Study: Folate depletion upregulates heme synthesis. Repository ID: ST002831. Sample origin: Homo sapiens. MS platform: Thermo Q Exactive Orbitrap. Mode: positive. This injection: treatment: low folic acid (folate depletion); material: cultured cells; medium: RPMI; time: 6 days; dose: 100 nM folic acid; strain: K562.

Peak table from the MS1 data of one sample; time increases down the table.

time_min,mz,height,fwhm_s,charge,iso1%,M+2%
10.32,123.040,3.1e5,63,-,-,-
10.32,127.050,2.4e5,15,-,-,-
10.32,235.093,2.3e5,22,-,-,-
10.32,868.139,2.2e5,15,-,-,-
10.32,346.047,2.0e5,26,-,-,-
10.32,255.048,1.8e5,11,-,-,-
10.32,278.124,1.6e5,9,-,-,-
10.32,158.154,1.4e5,539,-,-,-
10.32,240.108,1.3e5,17,-,-,-
10.32,210.035,1.3e5,17,-,-,-
10.32,150.067,1.2e5,9,-,-,-
10.32,284.085,9.6e4,17,-,-,-
10.35,188.053,7.4e5,30,-,-,-
10.35,349.055,4.1e5,13,-,-,-
10.35,137.046,2.5e5,11,-,-,-
10.35,347.168,1.7e5,11,-,-,-
10.35,411.067,1.6e5,11,-,-,-
10.35,331.077,1.6e5,20,-,-,-
10.35,170.045,9.4e4,31,-,-,-
10.39,191.067,1.2e6,28,1,8,-
10.39,234.077,7.2e5,22,1,8,-
10.39,89.107,2.4e5,22,-,-,-
10.39,200.103,1.9e5,20,-,-,-
10.39,492.009,1.4e5,15,-,-,-
10.39,187.072,1.3e5,13,-,-,-
10.39,222.097,1.3e5,30,-,-,-
10.39,203.184,1.1e5,33,-,-,-
10.39,281.063,9.6e4,13,-,-,-
10.43,213.048,1.5e6,15,1,7,-
10.43,263.013,1.0e6,13,-,-,-
10.43,215.223,3.2e5,17,-,-,-
10.43,278.987,3.0e5,13,-,-,-
10.43,236.124,2.5e5,22,-,-,-
10.43,250.051,2.4e5,17,-,-,-
10.43,252.048,1.7e5,13,-,-,-
10.43,203.223,1.3e5,13,-,-,-
10.46,129.139,9.9e5,17,-,-,-
10.46,72.081,4.1e5,17,-,-,-
10.46,229.022,3.9e5,15,-,-,-
10.46,112.112,3.4e5,17,-,-,-
